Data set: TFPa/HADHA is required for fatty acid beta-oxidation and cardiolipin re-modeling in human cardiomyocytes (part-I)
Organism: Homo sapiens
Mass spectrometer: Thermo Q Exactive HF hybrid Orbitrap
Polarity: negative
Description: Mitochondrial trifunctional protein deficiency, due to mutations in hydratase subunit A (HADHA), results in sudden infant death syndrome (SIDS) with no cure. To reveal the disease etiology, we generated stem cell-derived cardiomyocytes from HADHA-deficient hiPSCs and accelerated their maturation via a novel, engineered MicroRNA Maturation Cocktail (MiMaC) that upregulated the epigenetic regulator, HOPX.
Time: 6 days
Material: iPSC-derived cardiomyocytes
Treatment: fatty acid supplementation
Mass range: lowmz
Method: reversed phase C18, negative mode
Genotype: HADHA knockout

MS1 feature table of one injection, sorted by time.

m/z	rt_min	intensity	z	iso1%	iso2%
134.864	0.02	7.4e5	-	-	-
125.899	0.03	4.1e5	-	-	-
205.867	0.03	1.8e5	-	-	-
187.860	0.04	5.3e5	-	-	-
189.857	0.04	3.1e5	-	-	-
184.886	0.04	2.5e5	-	-	-
203.868	0.04	1.9e5	-	-	-
218.959	0.05	4.0e5	-	-	-
186.883	0.05	1.5e5	-	-	-
204.943	0.05	1.2e5	-	-	-
179.841	0.06	1.9e5	-	-	-
160.867	0.06	1.5e5	-	-	-
197.807	0.07	3.0e5	-	-	-
122.035	0.07	2.0e5	-	-	-
177.844	0.07	2.0e5	-	-	-
259.816	0.07	1.8e5	-	-	-
158.870	0.07	1.8e5	-	-	-
230.980	0.07	1.7e5	-	-	-
199.804	0.07	1.6e5	-	-	-
201.906	0.07	1.3e5	-	-	-
118.923	0.08	6.4e5	-	-	-
144.922	0.08	2.4e5	-	-	-
492.109	0.08	1.7e5	1	18	80
159.938	0.08	1.5e5	-	-	-
216.853	0.08	1.4e5	-	-	-
150.888	0.08	1.4e5	-	-	-
141.920	0.08	1.2e5	-	-	-
255.822	0.08	5.1e5	-	-	-
257.819	0.08	5.1e5	-	-	-
135.901	0.08	2.7e5	-	-	-
171.910	0.08	2.4e5	-	-	-
114.933	0.08	2.4e5	-	-	-
153.868	0.08	1.8e5	-	-	-
231.978	0.08	1.3e5	-	-	-
100.932	0.09	8.3e5	-	-	-
136.891	0.09	5.9e5	-	-	-
117.927	0.09	5.1e5	-	-	-
115.919	0.09	4.9e5	-	-	-
144.915	0.09	2.6e5	1	11	-
194.905	0.09	2.5e5	-	-	-
135.894	0.09	2.5e5	-	-	-
195.810	0.09	2.1e5	-	-	-
100.925	0.09	1.4e5	-	-	-
118.926	0.10	1.3e5	-	-	-
212.927	0.11	2.1e5	-	-	-
211.228	0.11	1.9e5	-	-	-
212.014	0.11	3.0e5	-	-	-
119.946	0.12	4.0e5	-	-	-
106.040	0.14	5.1e5	-	-	-
134.894	0.15	9.3e5	-	-	-
132.867	0.16	2.7e5	-	-	-
119.946	0.20	4.6e5	-	-	-
120.055	0.21	4.4e5	-	-	-
116.933	0.23	5.1e5	-	-	-
212.134	0.25	4.6e5	-	-	-
143.915	0.27	9.9e5	-	-	-
127.000	0.29	6.5e5	-	-	-
212.056	0.30	2.0e5	-	-	-
120.055	0.31	4.2e5	-	-	-
212.052	0.31	1.4e5	-	-	-
212.100	0.31	1.2e5	-	-	-
212.135	0.32	3.1e5	-	-	-
212.127	0.32	2.8e5	-	-	-
246.981	0.32	1.4e5	-	-	-
143.915	0.34	9.6e5	-	-	-
143.990	0.34	2.6e5	-	-	-
269.030	0.35	3.0e5	-	-	-
259.816	0.35	2.4e5	-	-	-
128.034	0.35	1.8e5	-	-	-
367.244	0.36	9.9e5	1	20	36
268.801	0.36	8.4e5	-	-	-
257.819	0.36	7.1e5	-	-	-
255.822	0.36	6.9e5	-	-	-
179.840	0.37	9.5e5	-	-	-
181.837	0.37	9.2e5	-	-	-
154.868	0.37	6.9e5	-	-	-
132.019	0.37	6.6e5	-	-	-
218.103	0.37	6.6e5	-	-	-
171.946	0.37	6.3e5	-	-	-
187.860	0.37	5.8e5	-	-	-
132.899	0.37	5.4e5	-	-	-
121.943	0.37	4.5e5	-	-	-
137.891	0.37	4.2e5	-	-	-
157.862	0.37	4.2e5	-	-	-
161.841	0.37	4.1e5	-	-	-
158.846	0.37	3.8e5	-	-	-
394.263	0.37	3.6e5	-	-	-
152.883	0.37	3.4e5	-	-	-
180.859	0.37	3.4e5	-	-	-
150.886	0.37	3.4e5	-	-	-
183.834	0.37	3.1e5	-	-	-
169.833	0.37	2.9e5	-	-	-
189.857	0.37	2.9e5	-	-	-
121.028	0.37	2.7e5	-	-	-
161.913	0.37	2.5e5	-	-	-
115.002	0.37	2.4e5	-	-	-
167.836	0.37	2.1e5	-	-	-
141.867	0.37	1.7e5	-	-	-
212.017	0.37	7.1e5	-	-	-
177.844	0.37	2.4e5	-	-	-
178.050	0.37	2.2e5	-	-	-
115.075	0.37	1.6e5	-	-	-
353.049	0.38	7.5e5	1	26	-
137.035	0.38	6.5e5	-	-	-
289.102	0.38	5.3e5	-	-	-
141.000	0.38	4.9e5	-	-	-
110.975	0.38	3.2e5	-	-	-
172.991	0.38	2.7e5	-	-	-
133.991	0.38	2.3e5	-	-	-
390.159	0.38	2.1e5	-	-	-
115.039	0.38	1.8e5	-	-	-
426.968	0.39	9.0e5	-	-	-
297.080	0.39	7.5e5	-	-	-
276.077	0.39	5.3e5	-	-	-
392.212	0.39	4.4e5	-	-	-
543.166	0.39	4.3e5	-	-	-
365.118	0.39	4.1e5	-	-	-
390.196	0.39	3.9e5	-	-	-
230.996	0.39	2.6e5	-	-	-
159.102	0.39	2.5e5	-	-	-
143.070	0.39	2.4e5	-	-	-
492.109	0.39	2.1e5	-	-	-
139.006	0.39	1.9e5	-	-	-
129.055	0.39	1.9e5	-	-	-
219.045	0.39	1.6e5	-	-	-
219.034	0.39	1.5e5	-	-	-
248.079	0.39	1.5e5	-	-	-
330.069	0.39	1.5e5	-	-	-
123.055	0.39	1.5e5	-	-	-
281.036	0.40	1.0e6	-	-	-
209.066	0.40	1.0e6	-	-	-
186.113	0.40	8.7e5	-	-	-
106.040	0.40	7.5e5	-	-	-
356.116	0.40	7.4e5	-	-	-
205.052	0.40	7.3e5	-	-	-
275.054	0.40	7.2e5	-	-	-
377.086	0.40	6.3e5	-	-	-
243.062	0.40	6.0e5	-	-	-
297.153	0.40	5.7e5	-	-	-
217.048	0.40	5.6e5	-	-	-
519.316	0.40	5.5e5	-	-	-
227.201	0.40	4.6e5	-	-	-
132.056	0.40	4.5e5	-	-	-
214.144	0.40	3.9e5	-	-	-
117.927	0.40	3.7e5	-	-	-
207.048	0.40	3.2e5	-	-	-
302.066	0.40	2.9e5	-	-	-
241.029	0.40	2.8e5	-	-	-
121.039	0.40	2.7e5	-	-	-
337.054	0.40	2.7e5	-	-	-
159.938	0.40	2.4e5	-	-	-
316.116	0.40	2.3e5	-	-	-
431.193	0.40	2.2e5	-	-	-
115.029	0.40	1.9e5	-	-	-
283.030	0.40	1.7e5	-	-	-
256.059	0.40	1.5e5	-	-	-
185.081	0.40	1.4e5	-	-	-
158.071	0.40	1.4e5	-	-	-
101.023	0.40	9.5e5	-	-	-
143.034	0.40	8.9e5	-	-	-
269.088	0.40	8.0e5	-	-	-
118.040	0.40	7.1e5	-	-	-
109.039	0.40	5.5e5	-	-	-
131.034	0.40	3.8e5	-	-	-
149.045	0.40	3.6e5	-	-	-
178.061	0.40	3.0e5	-	-	-
173.081	0.40	3.0e5	-	-	-
111.019	0.40	2.1e5	-	-	-
200.129	0.40	1.7e5	-	-	-
148.043	0.41	7.7e5	-	-	-
358.151	0.41	4.7e5	-	-	-
344.135	0.41	3.4e5	-	-	-
505.375	0.41	3.1e5	-	-	-
211.082	0.41	3.0e5	-	-	-
294.094	0.42	9.9e5	-	-	-
470.987	0.42	9.9e5	-	-	-
166.050	0.42	9.5e5	-	-	-
234.975	0.42	8.4e5	-	-	-
227.065	0.42	8.3e5	-	-	-
232.975	0.42	7.9e5	-	-	-
230.047	0.42	7.6e5	-	-	-
171.027	0.42	6.6e5	-	-	-
228.160	0.42	6.1e5	-	-	-
263.097	0.42	6.1e5	-	-	-
158.938	0.42	5.9e5	-	-	-
194.988	0.42	5.5e5	-	-	-
344.979	0.42	4.9e5	-	-	-
200.053	0.42	4.5e5	-	-	-
418.974	0.42	4.2e5	-	-	-
236.971	0.42	3.9e5	-	-	-
134.046	0.42	3.8e5	-	-	-
118.050	0.42	3.8e5	-	-	-
138.055	0.42	3.7e5	-	-	-
253.106	0.42	3.6e5	-	-	-
165.077	0.42	3.3e5	-	-	-
201.025	0.42	3.2e5	-	-	-
216.031	0.42	3.2e5	-	-	-
322.995	0.42	3.1e5	-	-	-
292.966	0.42	3.0e5	-	-	-
228.064	0.42	2.9e5	-	-	-
